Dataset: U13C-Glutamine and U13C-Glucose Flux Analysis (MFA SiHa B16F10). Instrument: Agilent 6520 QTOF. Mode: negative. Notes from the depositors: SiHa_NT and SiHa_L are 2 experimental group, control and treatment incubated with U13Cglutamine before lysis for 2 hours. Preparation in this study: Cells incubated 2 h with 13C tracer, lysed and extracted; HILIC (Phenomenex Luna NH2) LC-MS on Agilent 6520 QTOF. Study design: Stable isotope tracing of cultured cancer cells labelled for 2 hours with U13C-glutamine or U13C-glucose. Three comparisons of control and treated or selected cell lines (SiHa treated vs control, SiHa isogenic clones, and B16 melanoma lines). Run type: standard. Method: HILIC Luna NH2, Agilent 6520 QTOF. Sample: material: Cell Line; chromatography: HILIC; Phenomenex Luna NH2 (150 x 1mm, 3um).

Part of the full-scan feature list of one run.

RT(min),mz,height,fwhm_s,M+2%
9.98,275.106,1.5e3,41,-
9.98,253.018,1.1e3,15,-
9.98,231.084,7.7e2,14,-
10.02,304.062,1.0e3,49,-
10.02,326.026,8.3e2,14,-
10.03,291.101,1.0e3,26,-
10.03,287.912,8.2e2,26,-
10.05,245.042,9.3e2,21,-
10.07,209.066,8.8e2,21,-
10.08,128.035,1.1e3,20,-
10.08,459.068,1.0e3,21,-
10.08,285.046,9.3e2,20,-
10.08,352.857,8.7e2,41,-
10.10,277.119,8.3e2,35,-
10.12,192.069,1.3e3,167,-
10.12,406.157,1.2e3,41,-
10.12,234.922,1.1e3,55,-
10.13,465.155,1.3e3,9,-
10.13,367.243,8.7e2,8,-
10.15,241.072,9.5e2,22,-
10.17,443.123,1.3e3,6,-
10.17,1000.922,8.8e2,26,-
10.17,329.092,7.6e2,20,-
10.18,273.097,7.9e2,47,-
10.22,443.129,1.2e3,8,-
10.22,134.973,8.4e2,43,-
10.22,442.135,7.9e2,18,-
10.22,347.096,7.7e2,17,-
10.23,291.096,8.5e2,4,-
10.25,635.208,9.8e2,186,-
10.25,245.045,8.9e2,23,-
10.25,272.099,7.9e2,11,-
10.25,353.143,7.7e2,14,-
10.28,241.071,1.1e3,44,-
10.30,288.909,1.2e3,78,-
10.30,443.123,1.1e3,12,-
10.30,318.150,8.9e2,32,-
10.32,310.900,1.0e3,54,-
10.33,465.164,1.2e3,13,-
10.33,227.200,1.2e3,32,-
10.35,186.972,1.1e3,21,-
10.35,263.006,8.3e2,14,-
10.37,958.973,1.1e3,15,-
10.37,196.990,8.2e2,44,-
10.37,288.068,8.0e2,29,-
10.38,406.163,1.1e3,8,-
10.38,261.059,8.3e2,15,-
10.38,272.098,8.2e2,8,-
10.40,211.076,1.4e3,37,-
10.40,442.137,8.0e2,22,-
10.40,334.147,7.6e2,11,-
10.42,245.044,9.9e2,62,-
10.43,233.046,1.3e3,21,-
10.43,235.179,1.0e3,6,-
10.45,417.073,8.3e2,16,-
10.47,217.073,1.8e3,19,-
10.47,253.019,1.3e3,29,-
10.50,155.947,1.5e3,174,-
10.50,289.062,1.4e3,9,-
10.50,235.182,1.1e3,6,-
10.50,231.086,1.0e3,66,-
10.52,599.233,8.1e2,23,-
10.53,285.046,9.4e2,13,-
10.55,292.890,1.5e3,131,-
10.57,406.157,1.2e3,44,-
10.58,194.940,1.2e3,7,-
10.62,162.010,7.8e2,23,-
10.65,178.967,2.0e3,86,-
10.67,275.105,1.4e3,90,-
10.67,209.069,9.3e2,7,-
10.72,465.155,1.1e3,17,-
10.72,304.065,8.5e2,4,-
10.72,344.980,8.1e2,31,-
10.75,273.095,1.0e3,17,-
10.75,202.054,8.0e2,15,-
10.75,256.234,7.7e2,19,-
10.78,266.999,1.3e3,25,-
10.78,210.931,9.9e2,30,-
10.80,201.026,7.8e2,19,-
10.82,432.262,8.1e2,44,-
10.83,310.901,1.0e3,49,-
10.83,135.030,7.7e2,11,-
10.83,361.189,7.6e2,18,-
10.85,304.061,1.2e3,9,-
10.85,345.091,1.1e3,25,-
10.87,101.025,1.6e3,29,-
10.93,241.073,9.1e2,17,-
10.95,334.143,8.4e2,23,-
10.97,121.027,9.3e2,9,-
10.98,233.045,1.0e3,15,-
11.02,304.064,1.1e3,13,-
11.02,209.066,9.0e2,44,-
11.05,272.101,8.2e2,11,-
11.05,258.919,8.2e2,23,-
11.08,285.044,8.9e2,22,-
11.10,217.075,1.3e3,23,-
11.10,234.921,1.2e3,38,-
11.10,339.034,9.2e2,47,-
11.12,208.934,2.1e3,46,-
11.12,223.049,1.2e3,21,-
